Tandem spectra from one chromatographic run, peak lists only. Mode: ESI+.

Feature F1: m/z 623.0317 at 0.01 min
**INTENSE (50-100%)** 540.0051	623.0324
**MODERATE (15-50%)** 393.9713	455.9890	475.9930	477.9891	558.0167
**FAINT (0-15%)** 125.9956	204.9758	269.9410	289.9415	290.9294	291.9377	329.9574	331.9534	351.9608	353.9561	371.9718	373.9642	391.9695	395.9583	413.9737	415.9701	416.9560	457.9831	478.9808	541.0101	559.0158

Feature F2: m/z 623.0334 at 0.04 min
**INTENSE (50-100%)** 540.0062	623.0321
**MODERATE (15-50%)** 393.9708	413.9771	455.9862	475.9948	477.9872	558.0158
**FAINT (0-15%)** 267.9457	269.9356	287.9484	289.9439	290.9261	331.9522	333.9531	351.9608	353.9529	373.9679	395.9651	411.9764	415.9683	457.9795	477.9061	478.9881	541.0092

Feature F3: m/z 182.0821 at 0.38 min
**INTENSE (50-100%)** 119.0520	123.0464	136.0773
**MODERATE (15-50%)** 95.0516	107.0520	118.0687
**FAINT (0-15%)** 96.0584	103.0535	108.0532	109.0689	117.0631	120.0515	124.0479	136.0385	137.0820	138.0586	147.0450	148.0323	152.0497	152.0704	180.1057

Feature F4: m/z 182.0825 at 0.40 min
**INTENSE (50-100%)** 95.0542	119.0503	123.0483	136.0784
**MODERATE (15-50%)** 107.0521	147.0488
**FAINT (0-15%)** 96.0509	98.0537	103.0560	109.0672	118.0660	120.0538	124.0557	136.9586	137.0786	137.0951	148.0415	152.0369	152.0570	153.1362	155.0497	163.0727

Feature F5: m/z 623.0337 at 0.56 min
**INTENSE (50-100%)** 540.0068	623.0306
**MODERATE (15-50%)** 393.9699	455.9867	475.9915	477.9879	558.0190
**FAINT (0-15%)** 125.9956	269.9345	289.9449	290.9293	309.9525	311.9472	329.9570	331.9474	333.9503	349.9614	351.9589	352.9415	353.9510	373.9630	413.9769	415.9692	457.9805	478.9713	541.0092	559.0226

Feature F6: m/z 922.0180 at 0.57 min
**INTENSE (50-100%)** 922.0165
**FAINT (0-15%)** 116.0647	280.0897	296.0501	330.0714	348.0818	361.8429	368.0785

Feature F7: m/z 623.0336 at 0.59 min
**INTENSE (50-100%)** 540.0067	623.0297
**MODERATE (15-50%)** 331.9553	393.9681	413.9749	415.9728	455.9874	475.9935	477.9892	558.0144
**FAINT (0-15%)** 204.9754	247.9357	269.9388	287.9480	289.9460	290.9309	291.9406	311.9505	329.9612	351.9588	352.9430	353.9593	373.9690	391.9782	395.9675	457.9780	478.9844	541.0049

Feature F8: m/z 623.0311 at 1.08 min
**INTENSE (50-100%)** 540.0054	623.0325
**MODERATE (15-50%)** 393.9698	413.9781	455.9878	475.9948	477.9886	558.0170
**FAINT (0-15%)** 245.9375	269.9353	289.9428	290.9267	291.9380	311.9503	329.9597	331.9536	333.9475	351.9591	352.9495	353.9540	373.9635	395.9672	415.9737	416.9649	457.9839	478.9791	541.0096	559.0176

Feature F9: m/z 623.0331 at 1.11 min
**INTENSE (50-100%)** 540.0063	623.0309
**MODERATE (15-50%)** 393.9686	413.9751	415.9716	455.9871	475.9937	477.9884	558.0182
**FAINT (0-15%)** 204.9747	269.9354	287.9497	289.9419	290.9306	291.9398	311.9468	329.9594	331.9551	333.9477	351.9616	352.9478	353.9549	373.9624	391.9702	395.9682	457.9838	478.9869	541.0096

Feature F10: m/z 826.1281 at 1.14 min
**INTENSE (50-100%)** 188.0728	622.0225
**MODERATE (15-50%)** 205.1021
**FAINT (0-15%)** 189.0752	495.8792	548.8176	563.6924	580.0417	622.9708	623.0442	624.0467	640.9953	643.9779

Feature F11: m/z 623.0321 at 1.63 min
**INTENSE (50-100%)** 540.0061	623.0341
**MODERATE (15-50%)** 393.9690	413.9756	455.9864	475.9916	477.9879	558.0168
**FAINT (0-15%)** 125.9943	269.9403	289.9445	290.9252	291.9366	309.9535	329.9534	331.9530	333.9477	349.9609	351.9554	352.9440	353.9550	395.9663	415.9725	457.9810	478.9868	541.0096	559.0266	602.0200

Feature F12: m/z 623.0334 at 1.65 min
**INTENSE (50-100%)** 540.0068	623.0323
**MODERATE (15-50%)** 393.9694	413.9779	415.9698	455.9879	475.9939	477.9883	558.0153
**FAINT (0-15%)** 125.9931	269.9332	287.9443	289.9407	290.9218	291.9379	292.9216	309.9535	329.9578	331.9538	333.9488	351.9601	352.9446	353.9546	373.9574	395.9662	457.9811	478.9861	541.0057

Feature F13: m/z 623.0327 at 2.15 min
**INTENSE (50-100%)** 540.0061	623.0325
**MODERATE (15-50%)** 393.9712	413.9780	455.9883	475.9942	477.9887	558.0164
**FAINT (0-15%)** 125.9950	248.9797	269.9379	287.9512	289.9431	290.9260	291.9362	309.9544	331.9546	333.9511	351.9566	352.9493	353.9507	373.9648	395.9644	415.9717	457.9831	478.9822	494.0086	541.0076

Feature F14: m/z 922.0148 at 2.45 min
**INTENSE (50-100%)** 922.0151
**MODERATE (15-50%)** 301.0706
**FAINT (0-15%)** 254.0958	301.0083	305.1355	677.9302	677.9837	789.8796	789.9770

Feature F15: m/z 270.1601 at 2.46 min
**INTENSE (50-100%)** 270.1590
**FAINT (0-15%)** 138.0563	145.0033	157.0315	166.0338	170.0993	170.9514	183.0248	187.0835	225.1039	227.0869	227.1319	228.1128	229.1240	240.1107	243.1289	255.1349	268.1480

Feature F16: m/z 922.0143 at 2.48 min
**INTENSE (50-100%)** 922.0174
**MODERATE (15-50%)** 301.0701
**FAINT (0-15%)** 302.0689	303.0737	476.9880	677.9855	789.9832

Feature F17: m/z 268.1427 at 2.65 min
**INTENSE (50-100%)** 268.1422
**FAINT (0-15%)** 98.0872	159.0607	160.0788	165.0725	174.0617	176.8769	179.0631	182.9907	186.0813	187.0925	189.9123	190.9597	195.0477	197.0939	214.1037	225.0953	226.1001	226.1390	226.1734	227.1051	228.1068	240.1125	242.1329	252.1164	253.0766	253.1207	254.0986

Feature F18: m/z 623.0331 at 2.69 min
**INTENSE (50-100%)** 540.0062	623.0308
**MODERATE (15-50%)** 393.9648	413.9749	415.9717	455.9893	475.9908	477.9859	558.0156
**FAINT (0-15%)** 125.9941	269.9375	287.9488	289.9425	290.9280	291.9373	309.9524	311.9496	329.9569	331.9536	333.9495	351.9584	353.9528	395.9653	416.9580	457.9850	478.9870	541.0141	559.0223

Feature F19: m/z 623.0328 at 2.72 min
**INTENSE (50-100%)** 540.0054	623.0336
**MODERATE (15-50%)** 393.9702	455.9861	475.9943	477.9875	558.0167
**FAINT (0-15%)** 125.9912	269.9377	287.9480	289.9427	290.9302	311.9467	329.9608	331.9524	333.9538	351.9579	353.9608	373.9648	395.9648	413.9750	415.9731	416.9628	457.9798	478.9789	539.8731	541.0088	559.0214

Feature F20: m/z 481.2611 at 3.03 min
**INTENSE (50-100%)** 481.2604
**MODERATE (15-50%)** 184.0749
**FAINT (0-15%)** 104.1034	126.0184	144.0818	161.0505	164.1123	177.0980	185.0791	193.0775	233.0014	303.0783	365.0659	408.0513	423.1302

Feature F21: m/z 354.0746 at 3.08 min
**INTENSE (50-100%)** 247.0545
**MODERATE (15-50%)** 248.0592
**FAINT (0-15%)** 162.0463	163.0482	195.0230	201.0526	203.0676	208.0537	226.0675	229.0441	236.0495	246.0678	249.0484	254.0627	264.0816

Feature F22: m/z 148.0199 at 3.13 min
**INTENSE (50-100%)** 115.0063	118.0518	118.0746	133.0195

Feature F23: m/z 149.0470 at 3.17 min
**INTENSE (50-100%)** 114.9928	121.9800	133.0137

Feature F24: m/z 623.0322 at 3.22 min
**INTENSE (50-100%)** 540.0067	623.0316
**MODERATE (15-50%)** 393.9701	415.9734	455.9873	475.9928	477.9875	541.0119	558.0157
**FAINT (0-15%)** 269.9382	287.9485	289.9443	290.9250	291.9387	309.9527	329.9626	331.9537	333.9519	351.9632	353.9562	373.9640	391.9738	413.9732	416.9609	456.9875	457.9868	478.9846	559.0223

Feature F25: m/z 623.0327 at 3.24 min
**INTENSE (50-100%)** 540.0063	623.0328
**MODERATE (15-50%)** 393.9692	455.9835	475.9948	477.9911	558.0149
**FAINT (0-15%)** 125.9946	269.9378	287.9482	289.9431	290.9312	291.9429	329.9569	331.9514	351.9596	353.9583	373.9554	395.9602	411.9818	413.9757	414.9667	415.9729	456.9814	457.9787	478.9882	541.0158	559.0250

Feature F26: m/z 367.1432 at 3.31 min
**INTENSE (50-100%)** 235.0528	279.0428
**MODERATE (15-50%)** 207.0306	217.0447	236.0578	252.0826	350.1166
**FAINT (0-15%)** 110.0674	111.1087	112.1191	153.0756	158.0989	180.0715	184.1206	191.0447	191.0661	192.1398	221.0056	224.1065	234.0603	234.9519	241.0963	251.0197	251.1593	296.0645	306.1215	309.1103	337.2012

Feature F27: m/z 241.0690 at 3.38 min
**INTENSE (50-100%)** 172.0873	198.0672	216.0805
**MODERATE (15-50%)** 162.0523	170.0732	172.0614	180.0658	217.0796
**FAINT (0-15%)** 111.9953	126.0238	129.0581	129.1079	130.0688	134.0558	145.0805	157.0770	180.0410	181.0665	182.1741	184.0733	190.0509	190.9660	191.0744	198.0369	208.0632	216.9814	219.0598	221.0942

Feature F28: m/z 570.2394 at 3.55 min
**INTENSE (50-100%)** 570.2405
**MODERATE (15-50%)** 552.2358
**FAINT (0-15%)** 148.0046	184.0707	299.0863	306.1825	411.2374	429.2080	429.2657	430.2739	482.2276	483.2373	498.1628	498.2036	500.2260	501.2491	502.2024	516.2110	517.2113	518.2593	534.1503	534.2244	535.2182	537.2442	552.1827	552.3128	553.2200	554.2493

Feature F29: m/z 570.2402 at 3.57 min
**INTENSE (50-100%)** 570.2408
**MODERATE (15-50%)** 552.2281
**FAINT (0-15%)** 130.0802	136.0785	147.9807	148.0015	184.0719	271.0184	301.1187	316.1461	345.1754	394.1446	408.1557	429.2713	430.2662	481.1442	482.2263	498.2090	500.1955	500.2456	516.1985	532.2051	534.2315	535.2145	536.2843	553.1890	553.2343	554.2764

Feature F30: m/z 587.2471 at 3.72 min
**INTENSE (50-100%)** 281.0237
**MODERATE (15-50%)** 225.0017	253.1940	268.9839	271.2064	282.0287	533.2088	551.2341
**FAINT (0-15%)** 129.1004	149.1429	157.1050	184.0765	226.0032	250.9790	254.2016	269.9975	272.2057	281.9582	282.9981	283.0310	489.3060	507.3308	515.2169	534.2242	552.2211	569.2021	569.2401	570.2481

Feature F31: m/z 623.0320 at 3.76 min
**INTENSE (50-100%)** 540.0060	623.0322
**MODERATE (15-50%)** 393.9689	413.9753	455.9857	475.9933	477.9879	558.0180
**FAINT (0-15%)** 125.9932	245.9391	269.9386	287.9459	289.9428	290.9335	311.9442	329.9580	331.9550	349.9614	351.9580	353.9527	373.9618	395.9690	411.9798	415.9718	457.9832	478.9834	541.0035	559.0185

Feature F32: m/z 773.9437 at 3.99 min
**INTENSE (50-100%)** 462.2655
**MODERATE (15-50%)** 337.2508	463.2687	480.2759	498.2861
**FAINT (0-15%)** 338.2545	464.2675	481.2795	482.2778	499.2905	516.2972	517.2997

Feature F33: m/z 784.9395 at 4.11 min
**INTENSE (50-100%)** 462.2654	538.2795
**MODERATE (15-50%)** 337.2501	463.2683	480.2750	498.2873	520.2673	539.2785
**FAINT (0-15%)** 184.0737	338.2523	395.2549	413.2645	464.2657	481.2802	482.2721	484.2498	499.2909	502.2585	516.2986	521.2742	540.2826

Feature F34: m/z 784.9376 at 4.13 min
**INTENSE (50-100%)** 462.2656	538.2793
**MODERATE (15-50%)** 337.2507	463.2678	480.2743	498.2878	520.2688	539.2822
**FAINT (0-15%)** 184.0761	319.2406	338.2541	395.2532	413.2639	464.2684	481.2814	482.2767	484.2488	499.2928	502.2588	503.2638	516.2965	521.2747	540.2752

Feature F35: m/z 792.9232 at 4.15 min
**INTENSE (50-100%)** 462.2648
**MODERATE (15-50%)** 337.2525	463.2682	480.2784	498.2879
**FAINT (0-15%)** 319.2422	338.2565	464.2690	481.2805	499.2928	500.2053	501.2163	516.2938	518.2360	520.2770	538.2842	539.2900	554.2484

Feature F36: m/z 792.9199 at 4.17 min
**INTENSE (50-100%)** 462.2669
**MODERATE (15-50%)** 337.2499	463.2681	480.2777
**FAINT (0-15%)** 319.2488	338.2633	464.2697	481.2789	482.2831	498.2847	499.2815	500.2108	501.2245	516.2930	518.2134	520.2693	538.2816	539.2855	554.2446

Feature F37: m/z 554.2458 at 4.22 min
**INTENSE (50-100%)** 554.2434
**MODERATE (15-50%)** 536.2334
**FAINT (0-15%)** 104.1107	173.0691	173.1371	175.0558	184.0744	185.0805	186.0741	207.0525	277.2632	291.0620	305.1459	413.2711	462.2608	500.1862	500.2179	501.2237	518.1212	518.2202	519.2146	536.0735	536.1286	537.1678	537.2195	537.2527	538.2293	538.2721

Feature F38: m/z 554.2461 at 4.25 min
**INTENSE (50-100%)** 554.2454
**FAINT (0-15%)** 148.0071	169.1066	184.0755	185.0711	199.1232	210.1323	337.2542	341.2455	377.2288	500.1734	500.2090	501.2245	516.1860	518.2114	519.2235	520.2231	536.0089	536.0588	536.1142	536.2316	537.2379	538.2000	538.2543	540.2271	542.2395	552.1911	552.3156

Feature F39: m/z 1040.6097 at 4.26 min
**INTENSE (50-100%)** 462.2659	480.2767	498.2891	516.2978	538.2799	1031.5962
**MODERATE (15-50%)** 463.2678	481.2801	499.2914	517.3014	539.2841	1032.6031	1033.6006
**FAINT (0-15%)** 337.2576	462.1492	464.2701	465.2719	482.2793	498.1737	500.2927	501.2851	518.2980	520.2703	533.3288	540.2790	1013.5754	1014.5958	1034.5908

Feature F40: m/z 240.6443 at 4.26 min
**INTENSE (50-100%)** 126.0251
**MODERATE (15-50%)** 108.0150	145.1003	159.1184	171.1186	185.1355	199.1495	211.1498	237.1635
**FAINT (0-15%)** 105.0738	143.0838	147.1217	156.0981	157.1063	169.1004	170.1148	180.0950	181.0921	183.1205	197.1298	200.1434	201.1681	209.1361	213.1542	223.1460	225.1664	227.1461	227.1770

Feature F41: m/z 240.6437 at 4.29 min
**INTENSE (50-100%)** 126.0250
**MODERATE (15-50%)** 108.0142	143.0915	145.1054	157.1072	171.1214	183.1201	199.1487	209.1323	213.1707
**FAINT (0-15%)** 105.0754	109.1071	126.0015	132.0882	133.1040	142.0831	155.0892	159.1208	161.1328	173.1265	185.1392	187.1433	195.1217	196.1238	197.1333	211.1473	225.1587	227.1828

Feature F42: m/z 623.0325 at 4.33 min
**INTENSE (50-100%)** 540.0056	623.0312
**MODERATE (15-50%)** 393.9692	455.9894	475.9940	477.9900	541.0054	558.0165
**FAINT (0-15%)** 269.9379	289.9422	290.9307	291.9377	311.9519	329.9572	331.9485	333.9489	351.9576	353.9574	373.9667	391.9818	395.9644	413.9765	415.9723	416.9559	457.9791	478.9859	559.0164

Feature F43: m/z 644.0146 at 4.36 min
**INTENSE (50-100%)** 554.2401
**MODERATE (15-50%)** 554.1697	555.2518	572.2597
**FAINT (0-15%)** 126.0263	184.0730	209.0225	255.2098	337.2704	365.9774	381.1301	411.3150	430.3585	462.2425	462.2858	467.2801	494.2467	536.2014	536.2267	552.2326	554.0301	555.0107	556.2271	556.2576	562.7449	572.1883	573.2502

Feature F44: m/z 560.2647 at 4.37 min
**INTENSE (50-100%)** 560.2628
**MODERATE (15-50%)** 558.2382
**FAINT (0-15%)** 145.1056	161.1351	168.0576	184.0724	242.0075	251.1773	255.2154	320.2470	337.2414	338.2440	439.2965	440.3088	503.3151	504.2949	506.2320	516.1911	522.2704	523.2351	524.2208	524.2571	525.2531	536.2327	542.2582	554.2423	555.2446	557.2402

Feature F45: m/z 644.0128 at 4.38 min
**INTENSE (50-100%)** 554.2433
**MODERATE (15-50%)** 555.2557
**FAINT (0-15%)** 128.1217	184.0636	196.0999	201.1155	213.1504	253.1911	256.2078	337.2497	397.2976	462.2099	462.2447	536.2414	555.1960	556.2559	572.2599	573.2522

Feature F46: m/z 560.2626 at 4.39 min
**INTENSE (50-100%)** 560.2601
**MODERATE (15-50%)** 558.2393
**FAINT (0-15%)** 138.0266	160.0054	184.0691	189.1287	195.9617	225.1673	242.0148	255.1939	309.2129	321.2553	337.2493	338.2604	339.2680	379.2408	503.2598	504.2246	520.2043	520.2805	522.2332	524.2432	525.2404	554.2444	555.2494	557.1466	557.2568	558.1628

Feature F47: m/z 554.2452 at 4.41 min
**INTENSE (50-100%)** 184.0737	554.2430
**MODERATE (15-50%)** 536.2322
**FAINT (0-15%)** 104.1113	124.9904	133.1047	148.0074	185.0782	208.0641	253.1859	258.1163	395.2405	421.3022	455.3187	457.3279	472.3049	475.3394	477.3231	484.2442	500.2149	502.2599	518.2231	534.3312	535.3145	537.2354	538.2390	552.2169	552.2692

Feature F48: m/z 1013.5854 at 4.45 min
**INTENSE (50-100%)** 480.2761	498.2877
**MODERATE (15-50%)** 462.2663	481.2793	499.2902	520.2736
**FAINT (0-15%)** 255.2085	309.2547	337.2488	338.2548	355.2581	356.2663	463.2697	464.2667	482.2815	500.2878	502.2610	514.2853	516.2994	521.2779

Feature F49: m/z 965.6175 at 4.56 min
**INTENSE (50-100%)** 412.2830	430.2928
**MODERATE (15-50%)** 337.2518	413.2864	431.2965	448.3048	464.2804	466.3138
**FAINT (0-15%)** 319.2418	338.2551	414.2889	432.3049	449.3077	465.2878	467.3166

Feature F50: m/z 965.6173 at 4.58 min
**INTENSE (50-100%)** 412.2820	430.2928
**MODERATE (15-50%)** 337.2505	413.2857	431.2985	448.3039	464.2805	465.2818	466.3153
**FAINT (0-15%)** 338.2495	414.2780	430.2250	449.3057	467.2986	482.2929	522.2916

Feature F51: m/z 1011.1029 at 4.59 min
**INTENSE (50-100%)** 464.2812	522.2841
**MODERATE (15-50%)** 465.2839	482.2915	483.2956	500.3047	523.2875
**FAINT (0-15%)** 462.2650	466.2835	480.2753	484.2928	498.2891	501.3067	504.2772	516.2969	524.2853	999.6113	1000.6125	1001.5961

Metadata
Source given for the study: animalia
MS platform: maXis
Preparation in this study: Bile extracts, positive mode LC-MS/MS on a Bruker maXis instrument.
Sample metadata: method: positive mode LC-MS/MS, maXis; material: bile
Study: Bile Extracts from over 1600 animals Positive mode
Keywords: Bile Acids, Animals, Bile Salts
Accession: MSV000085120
